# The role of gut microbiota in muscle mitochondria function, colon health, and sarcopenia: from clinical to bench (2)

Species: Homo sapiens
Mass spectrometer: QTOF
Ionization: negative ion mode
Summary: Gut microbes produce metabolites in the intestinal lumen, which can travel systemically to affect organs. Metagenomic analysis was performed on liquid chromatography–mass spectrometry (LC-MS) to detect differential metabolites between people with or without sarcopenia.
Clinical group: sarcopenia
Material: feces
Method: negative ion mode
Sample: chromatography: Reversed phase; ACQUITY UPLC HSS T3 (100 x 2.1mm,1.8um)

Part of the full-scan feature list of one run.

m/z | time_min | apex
141.868 | 1.65 | 4.1e3
251.095 | 1.68 | 3.6e3
87.046 | 1.71 | 7.2e3
131.035 | 1.72 | 1.4e4
164.072 | 1.81 | 9.0e4
147.046 | 1.81 | 4.2e3
165.042 | 1.85 | 6.6e3
241.083 | 1.87 | 1.0e4
401.924 | 1.87 | 2.5e3
61.989 | 1.87 | 2.4e3
277.060 | 1.88 | 4.7e3
365.947 | 1.88 | 3.3e3
403.921 | 1.88 | 2.4e3
225.088 | 2.01 | 2.0e3
158.082 | 2.02 | 2.0e3
131.035 | 2.03 | 3.0e4
87.046 | 2.03 | 1.5e4
255.899 | 2.03 | 2.7e3
291.876 | 2.03 | 2.1e3
293.873 | 2.04 | 1.9e3
218.103 | 2.05 | 2.4e4
399.033 | 2.10 | 9.7e4
336.038 | 2.10 | 2.6e4
372.014 | 2.10 | 1.9e4
434.005 | 2.10 | 7.4e3
61.989 | 2.10 | 5.0e3
148.019 | 2.10 | 4.0e3
94.992 | 2.11 | 3.4e3
251.096 | 2.14 | 4.3e3
229.155 | 2.19 | 4.8e3
253.119 | 2.23 | 6.8e3
195.053 | 2.32 | 1.1e4
253.112 | 2.34 | 2.1e3
208.114 | 2.35 | 5.2e3
129.056 | 2.36 | 5.8e3
203.083 | 2.39 | 1.4e4
251.096 | 2.40 | 1.6e4
145.051 | 2.40 | 5.8e3
131.071 | 2.41 | 4.5e3
198.033 | 2.43 | 4.2e3
181.050 | 2.49 | 2.8e3
129.056 | 2.57 | 8.3e3
257.139 | 2.69 | 2.5e3
157.087 | 2.69 | 1.6e4
325.006 | 2.69 | 1.9e3
178.054 | 2.75 | 1.2e4
181.050 | 2.78 | 5.1e3
137.061 | 2.79 | 5.9e3
233.085 | 2.86 | 3.7e3
206.046 | 2.95 | 4.9e3
233.085 | 3.03 | 4.8e3
183.083 | 3.03 | 8.2e4
139.092 | 3.03 | 5.3e3
343.923 | 3.03 | 2.6e3
160.842 | 3.05 | 5.8e3
229.098 | 3.08 | 8.7e3
87.046 | 3.08 | 7.5e4
321.147 | 3.24 | 4.8e3
448.009 | 3.24 | 2.4e3
446.011 | 3.24 | 2.4e3
285.171 | 3.25 | 3.2e4
348.166 | 3.25 | 3.0e3
217.108 | 3.31 | 2.0e3
131.071 | 3.35 | 2.9e3
107.051 | 3.36 | 7.4e3
172.098 | 3.40 | 4.8e3
131.071 | 3.43 | 3.5e3
164.072 | 3.45 | 2.4e3
616.231 | 3.45 | 1.9e3
507.222 | 3.50 | 5.8e3
190.051 | 3.52 | 1.9e4
146.062 | 3.52 | 8.2e3
243.124 | 3.52 | 5.8e3
159.066 | 3.57 | 1.0e4
115.077 | 3.57 | 2.1e3
285.170 | 3.62 | 3.4e3
489.212 | 3.64 | 5.1e3
243.124 | 3.66 | 7.8e3
145.087 | 3.67 | 2.8e3
321.145 | 3.67 | 1.9e3
227.129 | 3.70 | 2.0e3
241.108 | 3.71 | 3.6e3
173.082 | 3.77 | 4.5e3
165.056 | 3.80 | 6.0e3
137.025 | 3.81 | 2.4e3
248.092 | 3.88 | 3.6e3
221.844 | 3.94 | 3.7e3
165.056 | 3.94 | 2.0e3
187.007 | 3.96 | 6.4e3
98.067 | 4.00 | 8.7e4
156.072 | 4.00 | 6.3e4
112.082 | 4.00 | 5.8e3
155.065 | 4.00 | 2.1e3
316.912 | 4.00 | 2.0e3
318.909 | 4.00 | 1.9e3
97.060 | 4.01 | 2.5e3
235.101 | 4.03 | 7.0e3
204.067 | 4.07 | 3.3e4
220.061 | 4.07 | 1.3e4
144.045 | 4.07 | 6.6e3
158.061 | 4.07 | 5.5e3
128.051 | 4.07 | 2.3e3
249.051 | 4.07 | 2.0e3
101.061 | 4.11 | 9.2e4
459.158 | 4.12 | 2.1e3
566.180 | 4.13 | 5.4e3
503.185 | 4.13 | 3.6e3
672.177 | 4.15 | 1.6e4
609.182 | 4.16 | 3.2e4
645.158 | 4.16 | 1.3e4
301.071 | 4.16 | 2.7e3
707.147 | 4.16 | 2.5e3
594.211 | 4.19 | 1.4e4
531.216 | 4.19 | 6.3e3
363.180 | 4.23 | 6.1e3
319.191 | 4.23 | 2.2e3
138.020 | 4.24 | 2.6e3
445.124 | 4.24 | 2.3e3
101.061 | 4.27 | 9.2e4
315.123 | 4.27 | 7.5e3
594.212 | 4.31 | 7.6e4
531.216 | 4.31 | 3.7e4
567.192 | 4.31 | 1.2e4
629.183 | 4.31 | 3.8e3
165.072 | 4.33 | 1.7e4
121.082 | 4.33 | 1.2e4
235.000 | 4.40 | 1.7e4
278.990 | 4.40 | 1.7e4
174.997 | 4.40 | 3.7e3
481.091 | 4.40 | 3.1e3
279.990 | 4.40 | 1.9e3
187.098 | 4.41 | 1.1e4
245.139 | 4.41 | 3.2e3
195.067 | 4.41 | 2.2e3
454.150 | 4.44 | 8.5e3
517.145 | 4.44 | 2.8e3
382.129 | 4.44 | 2.4e3
337.176 | 4.45 | 2.1e3
261.161 | 4.45 | 1.9e3
430.207 | 4.45 | 3.5e3
666.268 | 4.45 | 3.3e3
603.273 | 4.45 | 2.2e3
367.212 | 4.46 | 8.3e3
403.188 | 4.46 | 2.9e3
468.129 | 4.47 | 5.0e3
418.096 | 4.47 | 4.9e3
235.139 | 4.49 | 4.8e3
432.075 | 4.50 | 2.9e3
121.030 | 4.50 | 1.9e3
504.096 | 4.50 | 3.4e4
503.184 | 4.50 | 2.6e3
566.180 | 4.51 | 3.7e3
217.003 | 4.54 | 2.6e3
636.174 | 4.54 | 1.8e3
319.190 | 4.55 | 3.9e3
219.846 | 4.57 | 6.0e3
481.091 | 4.57 | 2.3e3
389.124 | 4.57 | 2.0e3
159.103 | 4.59 | 5.3e3
257.819 | 4.59 | 4.4e3
255.822 | 4.59 | 4.3e3
271.191 | 4.60 | 2.2e3
91.056 | 4.60 | 2.2e5
135.046 | 4.60 | 8.6e3
293.079 | 4.60 | 4.2e3
295.886 | 4.60 | 2.7e3
297.883 | 4.60 | 2.4e3
220.023 | 4.60 | 2.0e3
317.150 | 4.61 | 2.0e4
380.146 | 4.61 | 2.0e3
490.118 | 4.63 | 1.4e5
418.096 | 4.63 | 1.9e4
197.808 | 4.63 | 1.0e4
195.811 | 4.63 | 8.8e3
162.839 | 4.63 | 5.1e3
588.084 | 4.63 | 3.3e3
512.098 | 4.63 | 3.0e3
199.805 | 4.65 | 5.2e3
130.066 | 4.67 | 2.3e3
144.045 | 4.67 | 2.1e3
344.058 | 4.67 | 1.9e3
531.216 | 4.68 | 1.3e4
567.191 | 4.68 | 3.3e3
594.212 | 4.69 | 4.9e4
529.200 | 4.69 | 4.3e3
592.196 | 4.70 | 1.3e4
490.118 | 4.70 | 1.7e5
591.318 | 4.70 | 9.8e4
553.113 | 4.70 | 3.8e4
418.096 | 4.70 | 1.9e4
589.302 | 4.70 | 9.6e3
1082.440 | 4.70 | 4.8e3
689.284 | 4.70 | 2.4e3
654.313 | 4.71 | 8.5e3
504.097 | 4.73 | 5.1e4
458.091 | 4.73 | 1.1e4
521.086 | 4.73 | 3.0e3
243.124 | 4.73 | 2.8e3
432.075 | 4.73 | 2.7e3
593.332 | 4.74 | 2.2e4
